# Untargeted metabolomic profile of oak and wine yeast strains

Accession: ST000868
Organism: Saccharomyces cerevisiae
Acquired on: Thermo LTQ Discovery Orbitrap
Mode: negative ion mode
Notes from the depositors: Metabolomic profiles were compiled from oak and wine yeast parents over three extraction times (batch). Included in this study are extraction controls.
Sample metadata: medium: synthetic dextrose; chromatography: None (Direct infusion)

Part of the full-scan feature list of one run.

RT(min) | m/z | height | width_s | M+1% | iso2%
0.06 | 656.135 | 2.6e5 | 4 | - | -
0.06 | 164.032 | 7.4e4 | 4 | - | -
0.06 | 72.893 | 8.0e4 | 3 | - | -
0.06 | 163.948 | 5.1e4 | 2 | - | -
0.07 | 96.960 | 1.5e6 | 1 | - | -
0.08 | 216.919 | 4.5e4 | 3 | - | -
0.09 | 656.574 | 4.5e5 | 3 | - | -
0.09 | 656.941 | 1.2e5 | 5 | - | -
0.09 | 259.022 | 1.1e5 | 4 | - | -
0.09 | 338.989 | 1.0e5 | 3 | - | -
0.09 | 306.076 | 8.8e4 | 6 | - | -
0.09 | 164.210 | 8.1e4 | 2 | - | -
0.09 | 164.121 | 8.0e4 | 6 | - | -
0.09 | 164.169 | 7.7e4 | 1 | - | -
0.09 | 164.140 | 7.6e4 | 5 | - | -
0.09 | 164.152 | 7.1e4 | 4 | - | -
0.09 | 164.179 | 5.1e4 | 6 | - | -
0.09 | 72.981 | 5.1e4 | 3 | - | -
0.09 | 194.947 | 5.0e4 | 2 | - | -
0.09 | 72.956 | 4.8e4 | 4 | - | -
0.09 | 404.044 | 4.1e4 | 4 | - | -
0.10 | 96.970 | 5.4e5 | 4 | - | -
0.10 | 656.410 | 3.3e5 | 3 | - | -
0.10 | 656.866 | 1.5e5 | 4 | - | -
0.10 | 311.169 | 1.1e5 | 9 | - | -
0.10 | 164.185 | 6.7e4 | 3 | - | -
0.10 | 314.864 | 6.7e4 | 3 | - | -
0.10 | 164.143 | 5.8e4 | 6 | - | -
0.10 | 72.977 | 5.6e4 | 3 | - | -
0.10 | 72.941 | 5.1e4 | 5 | - | -
0.10 | 178.963 | 3.9e4 | 11 | - | -
0.10 | 72.971 | 3.6e4 | 3 | - | -
0.10 | 72.964 | 2.6e4 | 3 | - | -
0.10 | 656.343 | 4.6e5 | 4 | - | -
0.10 | 421.226 | 4.6e5 | 11 | 24 | -
0.10 | 216.909 | 3.5e5 | 9 | - | -
0.10 | 656.528 | 2.5e5 | 5 | - | -
0.10 | 131.083 | 1.5e5 | 15 | - | -
0.10 | 199.170 | 8.9e4 | 10 | - | -
0.10 | 164.127 | 7.3e4 | 4 | - | -
0.10 | 325.184 | 6.6e4 | 9 | - | -
0.10 | 292.895 | 6.0e4 | 3 | - | -
0.10 | 131.035 | 5.8e4 | 24 | - | -
0.10 | 785.528 | 4.3e4 | 2 | - | -
0.10 | 72.959 | 4.0e4 | 3 | - | -
0.10 | 196.932 | 3.7e4 | 7 | - | -
0.11 | 655.755 | 3.0e5 | 2 | - | -
0.11 | 73.029 | 2.3e4 | 3 | - | -
0.12 | 164.093 | 8.4e4 | 8 | - | -
0.12 | 164.089 | 7.8e4 | 4 | - | -
0.12 | 164.156 | 7.6e4 | 4 | - | -
0.12 | 72.974 | 4.0e4 | 3 | - | -
0.12 | 332.847 | 3.4e4 | 5 | - | -
0.13 | 96.960 | 1.0e7 | 4 | - | -
0.13 | 656.454 | 3.9e5 | 4 | - | -
0.13 | 656.559 | 2.6e5 | 3 | - | -
0.13 | 164.073 | 7.8e4 | 5 | - | -
0.13 | 72.952 | 6.2e4 | 2 | - | -
0.13 | 299.259 | 6.0e4 | 9 | - | -
0.13 | 72.915 | 4.8e4 | 6 | - | -
0.13 | 72.956 | 4.4e4 | 4 | - | -
0.13 | 130.088 | 3.9e4 | 12 | - | -
0.13 | 81.654 | 2.4e4 | 6 | - | -
0.14 | 79.958 | 1.1e6 | 7 | - | -
0.14 | 98.956 | 4.8e5 | 9 | - | -
0.14 | 656.649 | 3.1e5 | 2 | - | -
0.14 | 656.357 | 2.0e5 | 6 | - | -
0.14 | 119.035 | 1.5e5 | 13 | - | -
0.14 | 59.014 | 1.4e5 | 5 | - | -
0.14 | 281.249 | 1.3e5 | 8 | - | -
0.14 | 171.139 | 1.3e5 | 9 | - | -
0.14 | 466.773 | 1.1e5 | 6 | - | -
0.14 | 253.217 | 9.9e4 | 8 | - | -
0.14 | 98.965 | 9.6e4 | 8 | - | -
0.14 | 485.867 | 4.8e4 | 7 | - | -
0.14 | 196.336 | 2.9e4 | 12 | - | -
0.14 | 194.928 | 2.2e6 | 8 | - | -
0.14 | 227.202 | 1.2e6 | 9 | 13 | -
0.14 | 330.851 | 3.3e5 | 7 | - | -
0.14 | 196.923 | 1.7e5 | 7 | - | -
0.14 | 91.040 | 1.6e5 | 8 | - | -
0.14 | 352.833 | 1.3e5 | 7 | - | -
0.14 | 164.020 | 1.1e5 | 4 | - | -
0.14 | 234.883 | 9.5e4 | 7 | - | -
0.14 | 102.056 | 9.0e4 | 12 | - | -
0.14 | 370.804 | 6.9e4 | 7 | - | -
0.14 | 679.632 | 6.4e4 | 4 | - | -
0.14 | 428.818 | 3.9e4 | 6 | - | -
0.14 | 88.041 | 2.8e4 | 3 | - | -
0.15 | 656.184 | 5.8e5 | 2 | - | -
0.15 | 164.031 | 7.3e4 | 7 | - | -
0.15 | 321.222 | 2.8e4 | 4 | - | -
0.16 | 655.936 | 4.5e5 | 3 | - | -
0.16 | 656.024 | 3.0e5 | 3 | - | -
0.16 | 234.878 | 9.7e4 | 8 | - | -
0.16 | 326.634 | 9.6e4 | 3 | - | -
0.16 | 97.960 | 7.2e4 | 9 | - | -
0.16 | 163.938 | 6.7e4 | 4 | - | -
0.16 | 679.606 | 5.8e4 | 4 | - | -
0.16 | 72.875 | 5.7e4 | 5 | - | -
0.16 | 72.862 | 4.2e4 | 5 | - | -
0.16 | 72.873 | 4.1e4 | 7 | - | -
0.16 | 488.755 | 3.8e4 | 7 | - | -
0.17 | 368.807 | 3.8e5 | 8 | - | -
0.17 | 656.235 | 3.7e5 | 4 | - | -
0.17 | 271.228 | 1.1e5 | 9 | - | -
0.17 | 81.953 | 4.2e4 | 6 | - | -
0.17 | 699.645 | 4.1e4 | 3 | - | -
0.17 | 73.030 | 3.5e4 | 3 | - | -
0.17 | 299.006 | 2.3e4 | 4 | - | -
0.18 | 232.883 | 2.0e6 | 9 | - | -
0.18 | 255.233 | 6.0e5 | 12 | 18 | -
0.18 | 78.959 | 1.5e5 | 11 | - | -
0.18 | 504.729 | 9.5e4 | 6 | - | -
0.18 | 163.966 | 9.4e4 | 3 | - | -
0.18 | 163.980 | 7.3e4 | 4 | - | -
0.18 | 87.009 | 7.2e4 | 13 | - | -
0.18 | 655.847 | 3.0e5 | 4 | - | -
0.18 | 326.601 | 2.1e5 | 9 | - | -
0.18 | 163.946 | 1.2e5 | 2 | - | -
0.18 | 206.937 | 1.0e5 | 10 | - | -
0.18 | 163.931 | 7.6e4 | 3 | - | -
0.18 | 72.859 | 6.4e4 | 4 | - | -
0.18 | 163.912 | 6.2e4 | 3 | - | -
0.18 | 72.850 | 4.9e4 | 4 | - | -
0.18 | 163.919 | 4.8e4 | 4 | - | -
0.18 | 72.846 | 3.2e4 | 3 | - | -
0.18 | 254.866 | 2.7e4 | 5 | - | -
0.19 | 163.998 | 8.1e4 | 16 | - | -
0.19 | 72.882 | 6.5e4 | 10 | - | -
0.20 | 655.725 | 4.2e5 | 4 | - | -
0.20 | 59.014 | 1.3e5 | 8 | - | -
0.20 | 655.273 | 1.0e5 | 3 | - | -
0.20 | 163.953 | 9.8e4 | 6 | - | -
0.20 | 163.926 | 6.2e4 | 3 | - | -
0.20 | 164.008 | 5.7e4 | 3 | - | -
0.20 | 72.865 | 4.6e4 | 4 | - | -
0.20 | 72.867 | 4.5e4 | 6 | - | -
0.20 | 72.849 | 4.4e4 | 5 | - | -
0.20 | 216.919 | 4.2e4 | 7 | - | -
0.20 | 72.869 | 4.1e4 | 4 | - | -
0.21 | 194.937 | 7.0e5 | 5 | - | -
0.21 | 277.023 | 6.4e5 | 5 | 7 | -
0.21 | 96.970 | 5.3e5 | 9 | - | -
0.21 | 89.025 | 4.0e5 | 14 | - | -
0.21 | 232.893 | 3.7e5 | 7 | - | -
0.21 | 656.212 | 3.4e5 | 2 | - | -
0.21 | 71.014 | 2.5e5 | 15 | - | -
0.21 | 314.979 | 2.4e5 | 8 | - | -
0.21 | 656.516 | 2.3e5 | 3 | - | -
0.21 | 174.089 | 2.0e5 | 7 | - | -
0.21 | 495.042 | 1.8e5 | 11 | - | -
0.21 | 450.902 | 1.3e5 | 8 | - | -
0.21 | 224.948 | 1.3e5 | 7 | - | -
0.21 | 272.056 | 1.2e5 | 4 | - | -
0.21 | 254.958 | 7.9e4 | 13 | - | -
0.21 | 406.763 | 7.2e4 | 6 | - | -
0.21 | 280.985 | 6.3e4 | 6 | - | -
0.21 | 310.012 | 5.3e4 | 8 | - | -
0.21 | 215.033 | 5.0e4 | 10 | - | -
0.21 | 330.869 | 3.9e4 | 7 | - | -
0.22 | 656.080 | 3.4e5 | 8 | - | -
0.22 | 195.614 | 6.2e4 | 15 | - | -
0.22 | 88.041 | 3.7e4 | 5 | - | -
0.22 | 281.969 | 3.7e4 | 4 | - | -
0.22 | 195.619 | 3.4e4 | 5 | - | -
0.22 | 656.160 | 3.2e5 | 4 | - | -
0.22 | 656.313 | 2.1e5 | 2 | - | -
0.22 | 164.023 | 1.2e5 | 4 | - | -
0.22 | 270.839 | 1.0e5 | 7 | - | -
0.22 | 325.125 | 7.5e4 | 6 | - | -
0.22 | 72.893 | 5.3e4 | 3 | - | -
0.22 | 326.547 | 3.0e4 | 6 | - | -
0.23 | 656.118 | 4.3e5 | 2 | - | -
0.23 | 277.033 | 4.0e5 | 7 | - | -
0.23 | 164.046 | 9.7e4 | 5 | - | -
0.23 | 132.031 | 8.8e4 | 7 | - | -
0.23 | 72.887 | 5.6e4 | 6 | - | -
0.23 | 293.180 | 3.4e4 | 6 | - | -
0.24 | 319.926 | 3.0e4 | 6 | - | -
0.25 | 164.121 | 1.1e5 | 3 | - | -
0.25 | 194.947 | 8.3e4 | 10 | - | -
0.25 | 397.075 | 6.1e4 | 7 | - | -
0.25 | 354.152 | 6.0e4 | 7 | - | -
0.25 | 656.915 | 5.6e4 | 3 | - | -
0.25 | 72.942 | 5.6e4 | 6 | - | -
0.25 | 72.941 | 5.4e4 | 4 | - | -
0.25 | 360.123 | 4.5e4 | 6 | - | -
0.25 | 656.967 | 4.2e4 | 3 | - | -
0.25 | 434.929 | 3.3e4 | 10 | - | -
0.25 | 72.963 | 3.2e4 | 6 | - | -
0.26 | 179.056 | 5.6e5 | 16 | - | -
0.26 | 145.062 | 3.5e5 | 15 | - | -
0.26 | 146.046 | 3.0e5 | 12 | - | -
0.26 | 134.916 | 1.9e5 | 13 | - | -
0.26 | 326.607 | 1.7e5 | 4 | - | -
0.26 | 656.669 | 1.5e5 | 4 | - | -
0.26 | 164.143 | 1.2e5 | 1 | - | -
0.26 | 168.991 | 1.1e5 | 7 | - | -
0.26 | 156.991 | 1.1e5 | 8 | - | -
0.26 | 352.935 | 9.2e4 | 8 | - | -
0.26 | 217.012 | 8.4e4 | 9 | - | -
0.26 | 72.944 | 7.4e4 | 3 | - | -
0.26 | 164.074 | 6.6e4 | 4 | - | -
0.26 | 164.167 | 5.0e4 | 5 | - | -
0.26 | 244.893 | 4.9e4 | 7 | - | -
0.26 | 270.849 | 4.7e4 | 10 | - | -
0.26 | 72.964 | 4.4e4 | 3 | - | -
0.26 | 164.154 | 3.8e4 | 3 | - | -
0.26 | 656.289 | 4.9e5 | 2 | - | -
0.26 | 72.927 | 7.3e4 | 4 | - | -
0.26 | 72.946 | 6.6e4 | 8 | - | -
0.26 | 183.018 | 4.6e4 | 7 | - | -
0.26 | 72.938 | 4.6e4 | 5 | - | -
0.26 | 254.967 | 3.4e4 | 4 | - | -
0.27 | 655.937 | 3.5e5 | 3 | - | -
0.27 | 359.119 | 3.1e5 | 6 | - | -
0.27 | 143.035 | 1.4e5 | 15 | - | -
0.27 | 158.970 | 1.1e5 | 4 | - | -
0.27 | 163.993 | 9.6e4 | 5 | - | -
0.27 | 163.980 | 8.3e4 | 7 | - | -
0.27 | 164.003 | 7.9e4 | 5 | - | -
0.27 | 655.642 | 7.7e4 | 4 | - | -
0.27 | 184.002 | 7.1e4 | 12 | - | -
0.27 | 351.221 | 5.3e4 | 12 | - | -
0.27 | 308.795 | 5.0e4 | 7 | - | -
0.28 | 656.000 | 4.1e5 | 3 | - | -
0.28 | 655.815 | 3.2e5 | 2 | - | -
0.28 | 655.789 | 2.4e5 | 3 | - | -
0.28 | 72.884 | 8.9e4 | 2 | - | -
0.28 | 163.950 | 7.4e4 | 6 | - | -
0.28 | 163.967 | 6.0e4 | 3 | - | -
0.28 | 163.929 | 5.6e4 | 4 | - | -
0.28 | 72.860 | 4.4e4 | 3 | - | -
0.28 | 72.885 | 3.8e4 | 3 | - | -
0.28 | 699.658 | 3.7e4 | 3 | - | -
0.28 | 356.970 | 3.2e4 | 5 | - | -
0.29 | 655.903 | 1.9e5 | 4 | - | -
0.29 | 59.050 | 1.5e5 | 4 | - | -
0.29 | 485.876 | 4.4e4 | 5 | - | -
0.29 | 212.044 | 2.9e4 | 6 | - | -
0.30 | 326.596 | 2.0e5 | 7 | - | -
0.30 | 164.071 | 8.9e4 | 3 | - | -
0.30 | 164.100 | 7.1e4 | 11 | - | -
0.30 | 164.115 | 6.3e4 | 2 | - | -
0.30 | 366.109 | 5.3e4 | 9 | - | -
0.30 | 656.056 | 2.7e5 | 5 | - | -
0.30 | 72.949 | 4.5e4 | 6 | - | -
0.30 | 164.136 | 4.2e4 | 5 | - | -
0.30 | 163.956 | 3.6e4 | 2 | - | -
0.31 | 164.030 | 7.2e4 | 5 | - | -
0.32 | 367.105 | 2.1e5 | 9 | - | -
0.32 | 164.051 | 7.7e4 | 7 | - | -
0.32 | 72.911 | 5.8e4 | 13 | - | -
0.32 | 234.872 | 4.4e4 | 5 | - | -
0.32 | 72.858 | 2.7e4 | 4 | - | -
0.33 | 164.084 | 8.6e4 | 14 | - | -
0.33 | 164.108 | 8.0e4 | 8 | - | -
0.33 | 81.648 | 2.9e4 | 10 | - | -
0.34 | 656.468 | 4.1e5 | 12 | - | -
0.34 | 656.569 | 1.9e5 | 4 | - | -
0.34 | 164.119 | 9.7e4 | 3 | - | -
0.34 | 164.111 | 8.1e4 | 3 | - | -
0.34 | 164.139 | 6.7e4 | 4 | - | -
0.34 | 72.939 | 6.0e4 | 10 | - | -
0.34 | 679.595 | 6.0e4 | 4 | - | -
0.34 | 164.167 | 5.9e4 | 3 | - | -
0.34 | 164.144 | 5.8e4 | 5 | - | -
0.34 | 72.954 | 5.0e4 | 6 | - | -
0.34 | 72.953 | 4.6e4 | 6 | - | -
0.34 | 72.959 | 4.6e4 | 5 | - | -
0.34 | 485.866 | 4.6e4 | 8 | - | -
0.34 | 72.957 | 3.8e4 | 10 | - | -
0.35 | 190.882 | 4.4e4 | 16 | - | -
0.35 | 656.313 | 4.2e5 | 4 | - | -
0.35 | 656.406 | 3.5e5 | 4 | - | -
0.35 | 656.352 | 2.7e5 | 2 | - | -
0.35 | 72.930 | 8.8e4 | 2 | - | -
0.35 | 72.938 | 5.9e4 | 8 | - | -
0.35 | 72.917 | 5.7e4 | 14 | - | -
0.35 | 272.837 | 5.5e4 | 10 | - | -
0.35 | 261.002 | 3.1e4 | 6 | - | -
0.36 | 656.253 | 4.6e5 | 4 | - | -
0.36 | 326.610 | 1.9e5 | 4 | - | -
0.36 | 72.916 | 6.9e4 | 8 | - | -
0.36 | 72.940 | 5.9e4 | 2 | - | -
0.36 | 72.929 | 5.5e4 | 10 | - | -
0.36 | 72.950 | 5.3e4 | 8 | - | -
0.36 | 72.889 | 4.9e4 | 10 | - | -
0.36 | 232.929 | 4.1e4 | 10 | - | -
0.36 | 83.014 | 4.0e4 | 5 | - | -
0.36 | 326.636 | 2.8e4 | 5 | - | -
0.37 | 656.152 | 1.6e5 | 4 | - | -
0.37 | 157.064 | 1.6e5 | 15 | - | -
0.37 | 164.021 | 1.1e5 | 4 | - | -
0.37 | 656.605 | 8.3e4 | 3 | - | -
0.37 | 91.040 | 4.0e4 | 5 | - | -
0.38 | 656.212 | 4.0e5 | 6 | - | -
0.38 | 326.584 | 1.9e5 | 3 | - | -
0.38 | 164.079 | 9.2e4 | 12 | - | -
0.38 | 72.914 | 6.3e4 | 7 | - | -
0.39 | 656.725 | 1.2e5 | 5 | - | -
0.39 | 656.770 | 1.2e5 | 5 | - | -
0.39 | 238.859 | 8.0e4 | 7 | - | -
0.39 | 164.104 | 7.1e4 | 14 | - | -
0.39 | 196.962 | 6.7e4 | 16 | - | -
0.39 | 72.922 | 6.1e4 | 8 | - | -
0.39 | 73.030 | 2.9e4 | 10 | - | -
0.39 | 655.845 | 5.0e5 | 3 | 83 | -
0.39 | 655.941 | 3.7e5 | 3 | - | -
0.39 | 655.634 | 2.0e5 | 2 | - | -
0.39 | 336.817 | 9.8e4 | 9 | - | -
0.39 | 160.950 | 9.4e4 | 7 | - | -
0.39 | 163.955 | 9.3e4 | 4 | - | -
0.39 | 272.828 | 7.9e4 | 12 | - | -
0.39 | 72.865 | 7.2e4 | 11 | - | -
0.39 | 164.010 | 6.5e4 | 7 | - | -
0.39 | 655.333 | 4.8e4 | 5 | - | -
0.40 | 656.070 | 3.2e5 | 4 | - | -
0.40 | 656.038 | 2.9e5 | 6 | - | -
0.40 | 115.017 | 1.4e5 | 12 | - | -
0.40 | 292.827 | 4.6e4 | 4 | - | -
0.40 | 195.610 | 4.6e4 | 4 | - | -
0.41 | 236.861 | 3.6e5 | 10 | - | -
0.41 | 656.340 | 3.5e5 | 3 | - | -
0.41 | 59.050 | 3.1e5 | 25 | - | -
0.41 | 57.035 | 2.0e5 | 21 | - | -
0.41 | 159.007 | 1.9e5 | 14 | - | -
0.41 | 198.905 | 1.7e5 | 10 | - | -
0.41 | 220.887 | 1.5e5 | 13 | - | -
0.41 | 116.960 | 1.1e5 | 9 | - | -
0.41 | 164.026 | 8.9e4 | 7 | - | -
0.41 | 72.931 | 5.3e4 | 11 | - | -
0.41 | 298.861 | 4.4e4 | 5 | - | -
0.41 | 320.843 | 4.3e4 | 6 | - | -
0.41 | 699.645 | 4.0e4 | 6 | - | -
0.41 | 78.959 | 2.6e4 | 5 | - | -
0.42 | 656.087 | 3.1e5 | 7 | - | -
0.42 | 656.020 | 3.0e5 | 3 | - | -
0.42 | 164.014 | 1.4e5 | 4 | - | -
0.42 | 163.975 | 8.2e4 | 9 | - | -
0.42 | 163.991 | 8.1e4 | 5 | - | -
0.42 | 164.069 | 8.0e4 | 7 | - | -
0.42 | 182.931 | 5.4e4 | 14 | - | -
0.42 | 115.077 | 4.3e4 | 14 | - | -
0.42 | 699.653 | 4.1e4 | 6 | - | -
0.43 | 656.270 | 3.8e5 | 3 | - | -
0.43 | 656.545 | 2.1e5 | 5 | - | -
0.43 | 72.947 | 3.4e4 | 6 | - | -
0.43 | 72.946 | 3.4e4 | 8 | - | -
0.43 | 87.282 | 2.9e4 | 10 | - | -
0.43 | 655.966 | 3.4e5 | 7 | 46 | -
0.43 | 655.997 | 2.6e5 | 4 | - | -
0.43 | 72.882 | 6.8e4 | 3 | - | -
0.43 | 143.108 | 3.9e4 | 8 | - | -
0.44 | 656.142 | 3.3e5 | 3 | - | -
0.44 | 656.577 | 1.7e5 | 4 | - | -
0.44 | 72.932 | 3.7e4 | 2 | - | -
0.45 | 655.885 | 2.9e5 | 2 | 97 | -
0.45 | 154.916 | 5.9e4 | 14 | - | -
0.45 | 180.989 | 4.4e4 | 17 | - | -
0.46 | 655.775 | 6.3e5 | 8 | - | -
0.46 | 655.660 | 2.4e5 | 3 | 40 | -
0.46 | 72.861 | 1.1e5 | 7 | - | -
0.46 | 326.561 | 7.3e4 | 3 | - | -
0.46 | 164.018 | 4.3e4 | 3 | - | -
0.46 | 337.205 | 3.6e4 | 7 | - | -
0.47 | 656.194 | 2.3e5 | 6 | - | -
0.47 | 164.075 | 1.4e5 | 2 | - | -
0.47 | 72.935 | 5.2e4 | 9 | - | -
0.47 | 72.916 | 4.2e4 | 3 | - | -
0.47 | 163.964 | 7.8e4 | 13 | - | -
0.47 | 656.535 | 6.4e4 | 5 | - | -
0.48 | 655.613 | 1.3e5 | 3 | - | -
0.48 | 163.945 | 1.1e5 | 5 | - | -
0.48 | 72.863 | 6.7e4 | 6 | - | -
0.48 | 163.936 | 5.8e4 | 4 | - | -
0.48 | 204.913 | 2.9e4 | 4 | - | -
0.49 | 163.929 | 8.7e4 | 5 | - | -
0.49 | 72.866 | 6.0e4 | 7 | - | -
0.49 | 72.856 | 3.9e4 | 8 | - | -
0.50 | 656.026 | 4.7e5 | 3 | - | -
0.50 | 655.810 | 3.4e5 | 3 | - | -
0.50 | 164.007 | 1.0e5 | 4 | - | -
0.50 | 163.983 | 9.9e4 | 5 | - | -
0.50 | 163.950 | 8.5e4 | 5 | - | -
0.50 | 72.873 | 5.3e4 | 5 | - | -
0.50 | 72.849 | 3.0e4 | 2 | - | -
0.51 | 655.741 | 2.9e5 | 5 | - | -
0.51 | 163.960 | 9.9e4 | 7 | - | -
0.51 | 163.972 | 7.3e4 | 8 | - | -
0.51 | 72.879 | 6.2e4 | 8 | - | -
0.51 | 72.851 | 3.7e4 | 11 | - | -
0.51 | 81.650 | 2.0e4 | 3 | - | -
0.51 | 655.891 | 4.8e5 | 4 | - | -
0.51 | 655.724 | 2.8e5 | 2 | 135 | -
0.51 | 163.999 | 1.1e5 | 5 | - | -
0.51 | 163.986 | 1.1e5 | 9 | - | -
0.51 | 195.615 | 6.6e4 | 20 | - | -
0.51 | 72.886 | 6.1e4 | 11 | - | -
